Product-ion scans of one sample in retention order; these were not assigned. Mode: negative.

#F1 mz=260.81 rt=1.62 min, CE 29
strong (>30%): 175.04 217.18
medium (5-30%): 216.54 243.13

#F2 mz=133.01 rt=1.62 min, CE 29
strong (>30%): 132.89
weak (<5%): 114.89

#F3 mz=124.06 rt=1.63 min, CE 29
strong (>30%): 61.79 79.65
medium (5-30%): 79.00 103.87 104.91 123.77

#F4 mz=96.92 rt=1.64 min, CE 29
strong (>30%): 96.76
weak (<5%): 52.74

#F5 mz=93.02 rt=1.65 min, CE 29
strong (>30%): 92.83
weak (<5%): 71.88 72.94 90.92

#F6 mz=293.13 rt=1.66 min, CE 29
strong (>30%): 130.91
medium (5-30%): 112.91 131.98 172.94
weak (<5%): 100.85

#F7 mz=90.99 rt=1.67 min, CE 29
strong (>30%): 90.71
medium (5-30%): 89.76

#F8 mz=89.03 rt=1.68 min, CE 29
strong (>30%): 88.76
medium (5-30%): 87.92

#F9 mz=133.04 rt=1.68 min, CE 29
strong (>30%): 132.98
weak (<5%): 114.88

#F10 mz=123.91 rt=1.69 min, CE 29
strong (>30%): 61.75 79.80
medium (5-30%): 79.10 104.86 123.86

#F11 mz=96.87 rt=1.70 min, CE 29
strong (>30%): 96.70
weak (<5%): 52.75

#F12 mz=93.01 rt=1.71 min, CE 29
strong (>30%): 92.79

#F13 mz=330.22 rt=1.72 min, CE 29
strong (>30%): 312.08
medium (5-30%): 313.09

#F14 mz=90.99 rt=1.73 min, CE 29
strong (>30%): 90.68
weak (<5%): 71.94

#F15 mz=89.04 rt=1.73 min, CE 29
strong (>30%): 88.76
medium (5-30%): 87.79

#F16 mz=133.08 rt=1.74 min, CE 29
strong (>30%): 132.87
weak (<5%): 114.77

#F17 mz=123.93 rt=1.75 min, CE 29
strong (>30%): 61.73 79.26 79.89
medium (5-30%): 104.92 123.83
weak (<5%): 103.96

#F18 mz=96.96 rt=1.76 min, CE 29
strong (>30%): 96.63
weak (<5%): 52.61

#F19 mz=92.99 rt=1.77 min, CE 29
strong (>30%): 92.87
medium (5-30%): 92.08

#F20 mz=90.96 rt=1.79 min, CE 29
strong (>30%): 90.74
weak (<5%): 59.97 70.90 75.94

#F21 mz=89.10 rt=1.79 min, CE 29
strong (>30%): 88.77
medium (5-30%): 87.76

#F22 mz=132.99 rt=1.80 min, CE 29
strong (>30%): 132.96
weak (<5%): 114.71

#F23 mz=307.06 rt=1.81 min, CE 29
strong (>30%): 100.75 112.87 119.00 126.83 142.94 144.92 289.07
medium (5-30%): 130.77 144.22 160.96 179.02 262.04 263.01 284.03

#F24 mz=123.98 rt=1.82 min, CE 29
strong (>30%): 61.72 79.85
medium (5-30%): 79.24 104.92 123.85
weak (<5%): 91.81 103.92

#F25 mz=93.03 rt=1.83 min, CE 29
strong (>30%): 92.82
weak (<5%): 59.91 73.93

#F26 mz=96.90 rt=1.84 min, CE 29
strong (>30%): 96.64
weak (<5%): 52.65

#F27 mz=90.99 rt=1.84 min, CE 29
strong (>30%): 90.73
weak (<5%): 75.94

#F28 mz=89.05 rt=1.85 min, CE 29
strong (>30%): 88.72
weak (<5%): 70.93 75.91

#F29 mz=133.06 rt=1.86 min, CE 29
strong (>30%): 132.97
weak (<5%): 114.77

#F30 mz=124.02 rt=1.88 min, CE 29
strong (>30%): 61.77 79.66
medium (5-30%): 78.96 104.80 123.78

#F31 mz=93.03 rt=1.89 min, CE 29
strong (>30%): 92.75
weak (<5%): 61.08 71.94 73.93

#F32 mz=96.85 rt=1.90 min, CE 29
strong (>30%): 96.65
weak (<5%): 52.57

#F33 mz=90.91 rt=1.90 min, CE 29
strong (>30%): 90.82
weak (<5%): 71.89

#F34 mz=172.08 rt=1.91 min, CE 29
strong (>30%): 152.96 153.95 171.95

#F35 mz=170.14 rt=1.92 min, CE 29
strong (>30%): 151.85 152.88
medium (5-30%): 153.90 170.06

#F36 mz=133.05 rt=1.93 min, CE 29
strong (>30%): 132.97
weak (<5%): 114.73

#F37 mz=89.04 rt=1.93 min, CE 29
strong (>30%): 88.84
medium (5-30%): 87.92

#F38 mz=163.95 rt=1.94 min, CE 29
strong (>30%): 146.87 163.89

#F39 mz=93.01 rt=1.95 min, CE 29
strong (>30%): 92.84
weak (<5%): 72.95

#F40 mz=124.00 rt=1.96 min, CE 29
strong (>30%): 61.63 79.66
medium (5-30%): 104.83 123.72
weak (<5%): 103.89 105.85

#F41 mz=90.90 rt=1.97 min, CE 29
strong (>30%): 90.85
weak (<5%): 71.88 88.94

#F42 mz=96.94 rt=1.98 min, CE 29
strong (>30%): 96.67
weak (<5%): 52.67

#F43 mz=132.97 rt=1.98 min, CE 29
strong (>30%): 132.92
weak (<5%): 114.87

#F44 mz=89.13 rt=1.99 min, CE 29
strong (>30%): 88.76
medium (5-30%): 88.00

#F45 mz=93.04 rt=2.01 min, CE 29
strong (>30%): 92.72
weak (<5%): 61.98 74.87

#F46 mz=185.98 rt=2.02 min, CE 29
strong (>30%): 124.83
medium (5-30%): 124.08 186.03
weak (<5%): 125.95 167.02

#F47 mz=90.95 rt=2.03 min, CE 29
strong (>30%): 90.68
weak (<5%): 89.23

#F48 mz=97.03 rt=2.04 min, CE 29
strong (>30%): 96.74
weak (<5%): 52.72

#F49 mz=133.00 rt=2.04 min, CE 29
strong (>30%): 132.91
weak (<5%): 114.91

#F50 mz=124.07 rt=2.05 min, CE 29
strong (>30%): 61.65 79.60
medium (5-30%): 103.94 104.95 123.85

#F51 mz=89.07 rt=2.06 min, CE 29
strong (>30%): 88.76
weak (<5%): 74.90

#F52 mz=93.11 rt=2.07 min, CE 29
strong (>30%): 92.72
weak (<5%): 59.93 73.92

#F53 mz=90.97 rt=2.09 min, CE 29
strong (>30%): 90.78
weak (<5%): 88.91

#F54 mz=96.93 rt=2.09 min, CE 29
strong (>30%): 96.67
weak (<5%): 52.78

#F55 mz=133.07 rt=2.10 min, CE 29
strong (>30%): 132.88
weak (<5%): 114.76

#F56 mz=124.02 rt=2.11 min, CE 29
strong (>30%): 61.63 79.66
medium (5-30%): 103.86 104.77 123.96

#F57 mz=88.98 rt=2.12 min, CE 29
strong (>30%): 88.78
medium (5-30%): 88.00

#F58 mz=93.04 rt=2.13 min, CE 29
strong (>30%): 92.78
weak (<5%): 59.01 61.96

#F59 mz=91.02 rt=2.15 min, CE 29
strong (>30%): 90.83
weak (<5%): 61.98 75.90 76.91

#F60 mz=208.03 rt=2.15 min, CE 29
strong (>30%): 163.94
medium (5-30%): 119.89 120.87 145.90 189.92
weak (<5%): 118.83 144.94

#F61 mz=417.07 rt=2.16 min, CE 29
strong (>30%): 207.96

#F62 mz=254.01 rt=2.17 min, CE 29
strong (>30%): 207.95
medium (5-30%): 206.90

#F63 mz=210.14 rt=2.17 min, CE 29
strong (>30%): 165.00
medium (5-30%): 119.83 120.84 121.85 145.95 146.93 164.08 190.97
weak (<5%): 166.11

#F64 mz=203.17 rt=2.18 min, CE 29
strong (>30%): 158.85
medium (5-30%): 115.91 141.95 159.96 185.97

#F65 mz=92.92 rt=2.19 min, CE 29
strong (>30%): 92.78

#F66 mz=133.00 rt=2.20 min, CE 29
strong (>30%): 132.89
weak (<5%): 88.86 114.94

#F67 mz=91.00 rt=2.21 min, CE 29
strong (>30%): 90.65
weak (<5%): 71.99 72.88 76.99

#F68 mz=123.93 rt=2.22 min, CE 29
strong (>30%): 61.62 79.52
medium (5-30%): 104.83 123.91

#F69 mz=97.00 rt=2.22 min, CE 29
strong (>30%): 96.64
weak (<5%): 52.70

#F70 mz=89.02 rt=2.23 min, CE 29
strong (>30%): 88.72
weak (<5%): 74.70

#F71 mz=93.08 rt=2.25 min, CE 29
strong (>30%): 92.71
weak (<5%): 61.97 71.94 73.94

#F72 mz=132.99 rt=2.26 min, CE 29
strong (>30%): 132.91
weak (<5%): 88.88 100.88 114.87

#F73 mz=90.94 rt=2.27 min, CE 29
strong (>30%): 90.82
weak (<5%): 58.93 70.90 72.92

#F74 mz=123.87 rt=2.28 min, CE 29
strong (>30%): 61.70 79.76
medium (5-30%): 79.07 104.77 123.93

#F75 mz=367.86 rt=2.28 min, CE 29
strong (>30%): 178.98 350.12
medium (5-30%): 250.42
weak (<5%): 160.84 251.03

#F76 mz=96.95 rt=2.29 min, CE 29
strong (>30%): 96.73
weak (<5%): 52.75

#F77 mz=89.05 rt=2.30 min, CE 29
strong (>30%): 88.76
weak (<5%): 58.93

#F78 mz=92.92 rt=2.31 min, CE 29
strong (>30%): 92.79
weak (<5%): 60.04 73.93

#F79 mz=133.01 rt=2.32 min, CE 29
strong (>30%): 132.89
weak (<5%): 114.84

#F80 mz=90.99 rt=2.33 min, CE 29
strong (>30%): 90.70
weak (<5%): 71.95 72.89

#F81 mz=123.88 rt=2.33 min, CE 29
strong (>30%): 61.62 79.67
medium (5-30%): 78.82 103.63 104.90 123.94
weak (<5%): 91.90

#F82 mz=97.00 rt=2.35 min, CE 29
strong (>30%): 96.73
weak (<5%): 52.74

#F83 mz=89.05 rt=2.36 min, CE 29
strong (>30%): 88.79
weak (<5%): 74.91

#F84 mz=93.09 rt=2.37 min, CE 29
strong (>30%): 92.79
weak (<5%): 58.92 64.97

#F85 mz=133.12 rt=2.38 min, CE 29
strong (>30%): 133.02
weak (<5%): 88.95 114.79

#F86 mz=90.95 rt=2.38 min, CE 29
strong (>30%): 90.74
weak (<5%): 61.96 70.97

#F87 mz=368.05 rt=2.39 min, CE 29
strong (>30%): 349.97
medium (5-30%): 178.83

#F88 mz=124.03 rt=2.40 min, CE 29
strong (>30%): 61.75 79.65 123.82
medium (5-30%): 91.85 103.79 104.81

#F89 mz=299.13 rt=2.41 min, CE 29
strong (>30%): 88.89 112.82 118.72 142.85 160.89 178.84
medium (5-30%): 100.74 124.99 130.78 148.91

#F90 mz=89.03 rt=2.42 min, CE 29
strong (>30%): 88.80
weak (<5%): 70.88

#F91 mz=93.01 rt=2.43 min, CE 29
strong (>30%): 92.73
weak (<5%): 58.91 61.89

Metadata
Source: Nicotiana tabacum
Run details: method: LC-MS negative ion mode, Thermo LTQ; material: leaf; strain: White Burley
Dataset: M-CMV infected Nicotiana tabacum
Repository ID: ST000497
